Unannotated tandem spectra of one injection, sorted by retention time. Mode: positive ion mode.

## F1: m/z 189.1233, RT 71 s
# mass;relative abundance
75.0559;108
84.0812;14
86.0969;723
100.0759;11
118.0865;11
126.0916;24
132.1019;783
143.1178;999
165.9817;16
171.1126;25
172.1528;18
189.1233;90

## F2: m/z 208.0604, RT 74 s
# mass;relative abundance
83.0500;10
87.0446;16
101.0602;83
108.0810;207
122.0968;18
146.0600;236
162.0549;999
184.9687;19
190.0497;146
208.0604;65

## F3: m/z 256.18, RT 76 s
# mass;relative abundance
84.0815;10
87.0447;26
89.0602;480
133.0859;523
149.1154;72
151.0969;45
175.0967;12
175.1239;15
176.1263;166
177.1121;100
195.1235;42
220.1161;26
238.1259;34
239.1487;999

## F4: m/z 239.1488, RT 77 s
# mass;relative abundance
87.0445;13
89.0602;999
107.0705;31
133.0859;642
151.0965;49
177.1119;81
195.1231;37
239.1494;181

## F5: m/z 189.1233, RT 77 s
# mass;relative abundance
75.0559;36
84.0813;14
86.0970;826
100.0760;16
101.0794;13
118.0865;18
126.0914;23
132.1020;999
143.1179;855
165.9817;21
171.1125;27
172.1525;28
189.1233;110

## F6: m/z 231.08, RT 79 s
# mass;relative abundance
84.0812;33
86.0969;887
118.0865;23
129.1020;40
130.0863;14
147.1126;21
173.0784;12
185.1649;24
231.0837;999

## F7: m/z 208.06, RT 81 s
# mass;relative abundance
87.0444;30
101.0602;21
108.0810;53
146.0601;150
162.0549;999
190.0495;131
208.0601;90

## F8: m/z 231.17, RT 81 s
# mass;relative abundance
84.0814;28
86.0970;999
118.0864;23
128.9508;21
129.1021;54
146.9617;13
147.1126;24
148.9770;20
185.1656;26
213.1587;12
231.1700;167

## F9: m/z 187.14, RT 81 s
# mass;relative abundance
86.0970;476
88.0222;60
90.9482;66
105.0035;38
105.9350;131
113.9640;35
116.0706;49
118.9423;34
119.9750;48
123.9455;101
128.1071;734
128.9509;134
135.9454;67
136.9528;41
141.9583;33
145.1335;999
146.9615;75
153.9555;52
163.9402;287
169.1334;53
181.9508;204
187.1437;513

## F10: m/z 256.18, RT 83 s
# mass;relative abundance
89.0602;489
107.0707;13
133.0859;516
149.1153;28
151.0963;55
176.1263;89
177.1119;89
195.1228;45
238.1261;11
239.1486;999

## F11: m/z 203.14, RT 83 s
# mass;relative abundance
84.0813;27
84.9602;682
86.0970;502
102.9707;152
115.0946;15
120.9813;99
125.9612;19
128.9510;70
129.0225;80
130.9665;108
132.1019;999
146.9614;21
147.0327;220
148.9768;207
157.1334;236
165.0438;50
175.0278;69
186.1675;19
193.0375;100
203.1383;156

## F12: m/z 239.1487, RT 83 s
# mass;relative abundance
87.0444;14
89.0602;999
107.0707;17
133.0860;624
151.0964;60
177.1122;75
195.1227;42
239.1489;192

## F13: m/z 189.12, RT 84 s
# mass;relative abundance
75.0559;30
84.0812;23
86.0969;849
100.0762;19
101.0796;11
118.0867;22
126.0914;32
132.1019;999
143.1178;845
165.9819;43
171.1129;24
172.1530;40
189.1231;106

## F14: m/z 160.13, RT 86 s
# mass;relative abundance
90.9481;113
97.9692;23
100.0761;42
101.0600;118
107.9508;12
108.9587;14
113.9639;999
128.9506;13
129.9533;45
131.9742;388
135.9448;14
136.9453;12
139.0518;10
141.9587;75
142.0863;22
147.9625;38
153.9559;11
160.1331;586

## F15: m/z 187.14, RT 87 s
# mass;relative abundance
86.0970;496
88.0219;46
88.9687;17
90.9480;42
105.0032;50
105.9352;94
116.0704;34
118.9426;33
119.9751;39
123.9456;79
128.1071;694
128.9509;136
131.9745;12
135.9450;42
136.9528;32
145.1335;999
146.9612;76
153.9558;37
163.9401;225
169.1334;59
181.9506;143
187.1436;460

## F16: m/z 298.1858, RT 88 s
# mass;relative abundance
87.0449;44
89.0601;75
103.0393;247
119.0714;11
121.0861;69
131.0705;77
133.0860;152
147.0651;50
151.0972;29
207.1229;249
216.0237;12
235.1174;407
253.1280;999
298.1862;279

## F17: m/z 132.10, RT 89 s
# mass;relative abundance
86.0607;14
86.0970;999
90.9035;21
90.9482;93
108.9585;16
113.9640;157
122.0192;21
132.1020;120

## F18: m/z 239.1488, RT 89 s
# mass;relative abundance
87.0446;12
89.0602;999
107.0704;21
133.0859;610
151.0962;55
177.1121;73
195.1226;46
239.1488;186

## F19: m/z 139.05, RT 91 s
# mass;relative abundance
79.9495;75
91.0233;127
93.0704;55
95.0496;25
95.0860;23
97.0651;17
97.9597;28
100.0287;54
104.0310;245
113.0361;301
113.9639;70
115.9703;552
116.9722;113
117.0387;122
119.0019;88
121.0285;57
121.0399;61
126.0439;999
131.9744;27
135.0492;22
137.0120;68
139.0513;748

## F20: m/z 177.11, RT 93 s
# mass;relative abundance
88.9689;138
89.0602;466
90.9485;29
107.9507;47
114.9717;31
120.0808;47
125.9613;145
128.9507;999
129.0203;44
135.9453;448
146.9610;666
149.0234;191
153.9557;310
153.9977;49
158.9610;187
177.1128;49

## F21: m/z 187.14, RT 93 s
# mass;relative abundance
86.0969;423
88.0221;76
88.9690;53
90.9482;75
105.9351;187
113.9639;28
116.0710;30
118.9431;51
119.9754;44
123.9455;147
125.9613;26
128.1070;676
128.9508;220
135.9456;101
136.9533;48
145.1334;999
146.9610;140
153.9559;66
159.9693;23
163.9402;414
169.1334;51
181.9507;287

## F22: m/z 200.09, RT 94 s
# mass;relative abundance
84.0813;45
88.9687;81
95.0497;32
109.0654;36
111.0809;33
112.9055;22
123.0442;94
128.9507;522
135.9454;144
137.0598;208
146.9613;227
153.9558;49
154.0862;86
158.9611;305
164.0700;29
165.0545;787
172.0133;99
176.9714;95
182.0803;207
183.0650;999
194.9437;257
200.0913;290

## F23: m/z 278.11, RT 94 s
# mass;relative abundance
82.9420;14
105.0874;14
113.9628;21
156.1018;118
202.1072;120
208.9893;955
214.1063;19
214.1431;25
226.9986;20
232.1162;28
236.9845;64
242.1386;16
260.1158;76
260.1479;84
278.1065;999

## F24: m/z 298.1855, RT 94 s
# mass;relative abundance
87.0445;53
89.0602;75
103.0393;209
121.0860;69
131.0701;76
133.0859;149
147.0652;45
151.0967;16
163.0961;12
207.1227;237
235.1174;390
253.1279;999
280.1662;14
298.1860;281

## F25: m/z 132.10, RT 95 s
# mass;relative abundance
86.0969;999
90.9038;23
90.9481;102
99.0038;15
108.9585;22
113.9639;169
122.0194;45
132.1020;104

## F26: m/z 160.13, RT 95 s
# mass;relative abundance
90.0553;40
90.9481;101
97.9691;23
100.0757;13
101.0601;60
107.9505;13
108.9587;11
113.9639;999
125.9610;21
128.9513;12
129.9518;47
131.9743;388
135.9455;24
136.9463;27
139.0514;77
141.9586;99
146.9615;11
147.9636;24
148.9769;11
160.1331;275

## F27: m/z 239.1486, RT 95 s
# mass;relative abundance
87.0445;14
89.0602;999
107.0704;14
133.0859;625
151.0965;49
177.1121;78
195.1227;37
239.1488;185

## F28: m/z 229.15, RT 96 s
# mass;relative abundance
86.0969;527
116.0708;999
183.1128;21

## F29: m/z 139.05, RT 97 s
# mass;relative abundance
79.9494;29
82.0181;38
91.0234;135
91.0545;24
93.0704;46
97.0653;14
100.0283;26
100.9914;33
104.0309;241
113.0362;341
113.9637;62
115.9703;336
116.9720;52
117.0386;145
119.0017;103
121.0286;44
121.0396;41
122.0415;15
126.0438;999
135.0492;72
137.0121;68
139.0514;696

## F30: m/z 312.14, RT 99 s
# mass;relative abundance
79.9192;17
86.9684;19
116.0702;21
118.0866;48
121.9795;20
145.0729;31
195.0653;20
197.1280;25
205.0517;19
220.0965;22
239.1494;40
248.1277;236
258.1118;29
266.1391;30
276.1225;383
288.3121;20
294.1328;999

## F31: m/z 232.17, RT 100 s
# mass;relative abundance
86.0970;999
87.1002;759
132.1020;108
141.9673;54
145.1735;49
186.0223;91
186.1123;106
232.1736;456

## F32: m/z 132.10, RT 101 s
# mass;relative abundance
86.0605;17
86.0969;999
89.0025;18
90.9037;28
90.9482;100
99.0037;23
108.9587;20
113.9639;133
122.0193;52
126.9616;18
132.1020;114

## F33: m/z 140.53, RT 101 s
# mass;relative abundance
80.9456;133
98.9559;49
106.0180;41
111.9686;50
112.0396;67
112.9672;20
115.0231;131
116.9663;999
117.9663;131
120.0152;27
122.0238;38
124.0281;19
126.9722;54
129.0203;138
129.9790;18
138.0257;47

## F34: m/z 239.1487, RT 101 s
# mass;relative abundance
87.0446;12
89.0602;999
107.0705;15
133.0860;633
151.0965;58
177.1120;77
195.1224;41
239.1488;184

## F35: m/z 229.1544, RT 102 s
# mass;relative abundance
86.0970;500
116.0708;999
183.1123;14
229.1545;262

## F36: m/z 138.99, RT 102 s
# mass;relative abundance
79.9496;51
82.0182;29
91.0232;149
93.0702;21
95.0496;24
95.0860;20
97.0651;12
97.9599;13
100.0283;48
100.9913;42
104.0310;246
113.0362;380
113.9639;31
115.9703;303
116.9719;42
117.0386;122
119.0018;101
121.0287;34
121.0399;25
126.0438;999
135.0490;50
137.0121;63

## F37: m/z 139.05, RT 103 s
# mass;relative abundance
79.9495;44
82.0181;32
91.0233;167
93.0702;30
95.0255;29
97.0653;14
97.9597;24
100.0285;43
100.9914;26
104.0310;248
113.0361;350
113.9641;53
115.9703;341
116.9720;65
117.0387;110
119.0017;126
121.0284;43
121.0397;26
126.0438;999
135.0492;46
137.0124;74
139.0514;754

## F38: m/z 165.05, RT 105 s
# mass;relative abundance
80.9453;16
82.9426;55
91.0546;48
95.0495;183
100.9528;18
103.0395;16
103.0548;13
116.9665;66
118.9633;170
119.0493;356
119.0856;19
123.0442;999
137.0598;17
139.9821;47
141.9785;840
147.0439;249
148.1116;49
152.8969;11

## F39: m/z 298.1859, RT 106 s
# mass;relative abundance
87.0445;54
89.0601;78
103.0393;218
121.0863;65
131.0703;65
133.0860;165
147.0651;43
151.0964;31
163.0963;13
207.1227;250
235.1174;212
235.1394;13
253.1279;999
298.1854;223

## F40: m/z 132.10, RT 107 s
# mass;relative abundance
86.0970;999
90.9038;29
90.9483;128
99.0036;25
108.9586;19
113.9639;182
122.0195;60
132.1019;82

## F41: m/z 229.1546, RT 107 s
# mass;relative abundance
86.0970;496
116.0709;999
118.0865;10
183.1130;24
229.1546;264

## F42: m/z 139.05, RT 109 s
# mass;relative abundance
79.9495;25
82.0179;50
91.0232;158
91.0547;26
95.0494;17
100.0286;40
100.9912;41
104.0309;230
113.0362;360
113.9636;37
115.9702;225
116.9723;33
117.0385;147
119.0018;101
120.0574;20
121.0286;20
122.0415;21
126.0438;999
131.9741;20
135.0491;54
137.0122;62
139.0515;723

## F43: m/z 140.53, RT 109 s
# mass;relative abundance
80.9456;122
88.9527;17
91.0547;21
98.9560;54
106.0178;70
107.0254;17
108.0153;23
111.9686;48
112.0395;51
115.0231;282
116.0308;30
116.9662;999
117.9662;129
119.0491;27
120.0147;47
122.0239;66
124.0282;35
126.9720;47
129.0203;269
129.9790;25
137.0595;26
138.0255;110

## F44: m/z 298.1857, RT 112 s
# mass;relative abundance
87.0445;36
89.0601;74
103.0393;194
121.0859;64
131.0703;59
133.0858;147
136.0615;31
147.0652;47
151.0963;20
191.0915;19
207.1224;232
235.1174;161
253.1278;999
298.1856;189

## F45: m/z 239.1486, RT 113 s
# mass;relative abundance
89.0602;999
107.0705;16
133.0859;618
151.0963;48
177.1117;68
195.1225;50
239.1487;198

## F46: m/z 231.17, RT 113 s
# mass;relative abundance
86.0969;999
118.0864;58
132.1019;125
185.1647;109
231.1700;270

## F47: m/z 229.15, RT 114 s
# mass;relative abundance
86.0969;440
116.0708;999

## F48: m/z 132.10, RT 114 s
# mass;relative abundance
86.0605;13
86.0969;999
90.9038;41
90.9481;150
99.0038;15
108.9514;13
108.9585;23
113.9639;255
115.0232;13
122.0192;78
125.9608;14
132.1018;90

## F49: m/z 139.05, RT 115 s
# mass;relative abundance
79.9495;42
82.0181;27
91.0232;120
91.0546;20
93.0705;20
100.0284;41
100.9914;35
104.0309;220
113.0362;300
113.9636;43
115.9702;308
116.9722;28
117.0385;114
119.0016;112
121.0285;37
122.0413;24
122.0962;31
126.0438;999
131.9743;23
135.0488;56
137.0118;59
139.0514;637

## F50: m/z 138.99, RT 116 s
# mass;relative abundance
79.9495;58
91.0234;101
93.0703;45
95.0497;21
100.0284;34
100.9914;20
104.0310;195
111.0443;15
111.0808;14
113.0363;332
113.9641;49
115.9703;491
116.9722;44
117.0386;147
119.0018;84
121.0286;72
121.0397;43
122.0410;18
122.0967;48
126.0439;999
135.0490;58
137.0117;53

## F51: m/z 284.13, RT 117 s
# mass;relative abundance
89.0602;179
103.0393;15
133.0859;241
151.0967;28
177.1120;54
195.1227;18
221.1021;24
239.1487;999

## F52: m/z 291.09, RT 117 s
# mass;relative abundance
132.0657;222
133.0174;312
151.0277;154
177.0431;928
189.0435;57
195.0539;195
203.0590;317
207.0542;151
221.0491;56
221.0694;999
233.0688;148
245.1498;145
247.0850;648
251.0790;72
265.0962;412
267.8822;65

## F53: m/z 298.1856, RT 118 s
# mass;relative abundance
87.0446;37
89.0600;76
103.0393;191
121.0861;70
131.0703;65
133.0860;139
136.0618;31
147.0650;60
207.1226;251
235.1172;169
253.1279;999
298.1857;183

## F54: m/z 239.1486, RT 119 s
# mass;relative abundance
87.0446;14
89.0602;999
107.0704;16
133.0859;656
151.0964;52
177.1122;64
195.1229;48
239.1485;194

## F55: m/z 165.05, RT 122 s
# mass;relative abundance
81.0704;17
82.9423;22
91.0548;20
95.0862;15
103.0395;18
109.0652;23
116.9663;62
118.9631;169
119.0493;37
123.0442;313
137.0597;999
139.9821;41
141.9785;753
147.0441;42

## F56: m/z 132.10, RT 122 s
# mass;relative abundance
86.0607;17
86.0969;999
90.9036;36
90.9481;216
99.0039;40
108.9514;17
108.9586;50
113.9639;380
122.0194;102
125.9613;16
126.9613;15
132.1019;148

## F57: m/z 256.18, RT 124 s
# mass;relative abundance
89.0602;487
133.0859;513
151.0963;51
177.1119;92
195.1231;40
239.1486;999

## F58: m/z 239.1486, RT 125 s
# mass;relative abundance
87.0446;14
89.0602;999
107.0707;21
133.0859;659
151.0965;45
177.1122;72
195.1227;48
239.1487;192

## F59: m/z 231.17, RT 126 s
# mass;relative abundance
84.0814;18
84.9605;19
86.0969;999
116.0710;29
117.0745;29
118.0751;26
118.0862;28
132.1020;281
185.0128;26
185.1655;136
208.0287;151
210.9219;21
231.1701;582

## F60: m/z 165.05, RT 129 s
# mass;relative abundance
81.0702;12
82.9424;16
91.0544;12
109.0651;28
116.9663;30
118.9630;87
119.0490;16
123.0441;280
137.0596;999
139.9820;14
141.9785;450
147.0439;11

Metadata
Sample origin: Homo sapiens
Mass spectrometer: Q Exactive
Sample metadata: material: feces; method: Q Exactive
Title: AMG SeedGrant
